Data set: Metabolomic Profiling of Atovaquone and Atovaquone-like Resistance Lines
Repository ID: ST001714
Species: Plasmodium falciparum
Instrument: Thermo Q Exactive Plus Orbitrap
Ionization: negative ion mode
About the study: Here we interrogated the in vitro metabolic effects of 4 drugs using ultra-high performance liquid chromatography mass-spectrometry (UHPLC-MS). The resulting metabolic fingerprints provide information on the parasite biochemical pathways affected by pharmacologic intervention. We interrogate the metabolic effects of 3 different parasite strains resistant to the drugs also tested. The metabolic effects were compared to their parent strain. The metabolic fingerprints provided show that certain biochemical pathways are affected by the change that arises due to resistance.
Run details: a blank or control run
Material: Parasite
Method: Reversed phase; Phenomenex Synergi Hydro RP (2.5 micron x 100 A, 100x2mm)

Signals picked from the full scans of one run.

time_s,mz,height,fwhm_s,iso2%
1233,485.397,5.4e4,14,-
1235,441.334,2.8e5,9,-
1235,365.282,2.8e5,7,-
1235,353.201,2.2e5,6,-
1235,378.338,1.1e5,7,-
1235,281.224,8.4e4,13,-
1235,379.297,7.5e4,13,-
1236,451.355,1.8e5,7,-
1236,467.350,1.6e5,24,-
1236,466.366,1.2e5,7,-
1236,493.365,7.8e4,7,-
1236,470.361,5.4e4,13,-
1236,331.242,8.5e4,8,-
1237,375.249,9.2e4,7,-
1237,485.279,6.0e4,6,-
1237,449.303,3.8e5,6,-
1237,399.323,3.3e5,16,-
1237,293.187,2.1e5,6,-
1237,568.507,9.6e4,38,-
1237,353.318,6.6e4,8,-
1237,581.254,5.6e4,6,-
1239,413.376,4.0e5,10,-
1239,399.360,3.1e5,8,-
1239,475.263,1.2e5,6,-
1239,397.227,1.2e5,6,-
1239,519.400,1.1e5,7,-
1239,542.454,8.4e4,37,-
1239,455.350,8.1e4,28,-
1239,445.329,6.5e4,13,-
1239,475.393,6.1e4,10,-
1239,431.341,5.8e4,16,-
1240,367.261,2.9e5,8,-
1240,359.256,1.9e5,7,-
1240,395.365,7.1e4,9,-
1241,457.402,3.4e5,9,-
1241,296.223,2.1e5,7,-
1241,397.381,1.1e5,7,-
1241,433.357,9.2e4,9,29
1241,364.233,8.8e4,6,-
1242,258.208,2.5e5,7,-
1242,407.329,1.1e5,20,-
1242,510.428,8.0e4,14,-
1242,411.360,6.0e4,17,-
1242,428.314,3.8e5,10,-
1242,334.239,1.8e5,6,-
1242,453.296,1.6e5,7,-
1242,432.314,1.2e5,6,-
1242,367.297,1.1e5,8,-
1242,407.269,9.8e4,6,-
1242,743.592,8.1e4,4,-
1242,554.527,7.6e4,8,-
1242,598.445,6.8e4,7,-
1242,441.253,5.8e4,6,-
1243,475.325,5.6e4,6,-
1244,421.381,2.4e5,16,-
1244,263.213,5.9e4,7,-
1245,342.266,1.2e5,7,-
1246,390.249,2.7e5,6,-
1246,389.252,1.4e5,6,-
1246,405.290,9.4e4,11,-
1246,323.190,5.7e4,5,-
1246,346.241,5.5e4,6,-
1247,428.350,3.7e5,6,-
1247,481.402,2.5e5,8,-
1247,404.306,5.9e4,6,-
1247,724.949,5.8e4,4,-
1247,380.281,5.6e4,7,-
1247,483.381,1.5e5,7,-
1247,368.329,7.7e4,6,-
1248,324.255,1.2e5,6,-
1249,293.180,3.6e5,6,5
1249,702.599,1.0e5,7,-
1249,265.181,8.2e4,6,-
1249,701.603,5.7e4,7,-
1250,400.308,2.9e5,7,-
1250,512.444,2.6e5,22,-
1250,429.370,2.0e5,9,-
1250,354.266,1.7e5,10,-
1252,512.407,5.5e4,19,-
1252,415.355,4.0e5,7,-
1252,365.243,3.8e5,6,-
1252,442.366,8.3e4,7,-
1252,589.468,6.9e4,4,-
1252,403.280,6.8e4,6,-
1252,379.228,5.9e4,6,-
1253,568.470,3.7e5,4,-
1253,567.486,3.5e5,4,7
1253,372.276,9.1e4,7,-
1253,510.392,7.8e4,7,-
1253,319.216,6.5e4,7,-
1253,387.272,6.0e4,7,-
1253,511.376,5.4e4,12,-
1253,330.229,1.1e5,7,-
1254,355.297,2.8e5,10,-
1254,476.363,6.7e4,6,-
1254,320.200,6.1e4,6,-
1255,653.302,4.1e5,6,7
1255,397.308,3.7e5,7,-
1255,500.408,6.8e4,6,-
1255,313.239,5.6e4,8,-
1255,457.366,9.0e4,31,-
1257,501.392,6.0e4,10,-
1258,270.208,1.7e5,7,-
1258,474.397,7.6e4,8,-
1258,475.393,3.2e5,8,-
1258,337.237,1.6e5,10,-
1258,339.302,1.1e5,7,-
1258,484.376,8.8e4,8,-
1258,335.271,6.2e4,15,-
1259,317.251,3.4e5,10,-
1259,495.379,9.0e4,8,-
1259,316.254,8.4e4,10,-
1260,518.403,2.7e5,8,-
1261,844.949,1.5e5,5,-
1261,361.258,1.3e5,9,-
1261,432.385,1.3e5,7,-
1261,471.417,9.4e4,13,-
1261,430.329,7.6e4,8,17
1261,417.221,6.9e4,6,-
1261,417.334,6.7e4,6,-
1261,360.262,5.5e4,9,-
1261,489.278,5.4e4,6,-
1262,369.277,1.5e5,8,-
1262,271.228,1.0e5,6,-
1262,261.188,8.1e4,5,-
1262,376.263,1.8e5,6,28
1262,281.174,9.4e4,6,-
1262,305.195,8.4e4,5,-
1262,554.491,7.5e4,11,-
1262,361.251,7.1e4,6,-
1262,265.127,6.3e4,11,-
1263,493.329,1.2e5,6,-
1263,299.234,2.0e5,6,-
1263,469.366,1.9e5,14,-
1263,510.428,1.3e5,6,-
1263,610.590,9.9e4,9,-
1263,415.308,6.0e4,11,-
1265,575.463,3.3e5,10,5
1265,377.252,2.4e5,6,32
1265,574.466,1.8e5,10,-
1265,531.455,1.7e5,10,-
1265,477.317,1.6e5,6,-
1265,433.309,1.5e5,7,10
1265,476.320,9.2e4,6,-
1265,354.227,6.0e4,6,-
1265,338.271,5.4e4,7,-
1266,334.241,1.8e5,6,18
1267,646.190,1.9e5,15,-
1267,306.208,6.8e4,6,-
1268,337.206,1.4e5,5,-
1268,371.329,8.7e4,16,-
1268,632.174,7.0e4,13,51
1269,290.177,9.4e4,6,-
1269,319.228,6.6e4,12,-
1269,528.475,1.5e5,9,-
1269,647.193,7.5e4,15,-
1269,416.303,5.4e4,12,-
1270,297.244,2.1e5,8,-
1270,474.397,1.3e5,8,-
1270,495.379,1.3e5,9,-
1270,307.195,7.7e4,6,-
1272,339.200,1.8e5,9,-
1272,403.298,6.2e4,9,-
1272,403.319,6.0e4,43,-
1272,489.278,5.8e4,7,-
1272,269.213,1.5e5,6,-
1272,554.455,1.3e5,8,-
1272,632.484,1.0e5,10,-
1272,626.386,9.9e4,9,-
1274,427.319,9.2e4,13,-
1274,456.390,5.6e4,28,-
1275,415.319,3.2e5,10,-
1275,391.275,9.1e4,8,27
1277,299.259,1.7e5,9,-
1278,337.287,1.1e5,14,-
1278,381.232,8.7e4,6,-
1281,782.499,9.8e4,48,-
1281,877.771,1.7e5,5,17
1281,523.379,1.5e5,7,11
1281,547.430,1.1e5,7,-
1281,531.423,1.1e5,7,-
1281,342.265,7.9e4,7,-
1282,855.790,2.9e5,5,14
1282,485.433,1.1e5,17,-
1282,493.400,9.1e4,8,-
1285,345.282,2.2e5,15,-
1285,271.228,1.4e5,6,-
1285,373.271,8.7e4,6,-
1285,338.271,6.1e4,8,-
1286,596.574,1.3e5,11,8
1286,346.241,1.0e5,6,-
1286,365.268,7.8e4,16,-
1286,390.249,6.5e4,6,-
1286,395.365,1.6e5,9,-
1286,841.775,6.1e4,5,-
1287,379.297,5.9e4,7,-
1288,495.379,2.0e5,7,-
1288,474.397,1.6e5,6,-
1288,455.423,1.4e5,6,-
1288,286.239,1.2e5,13,-
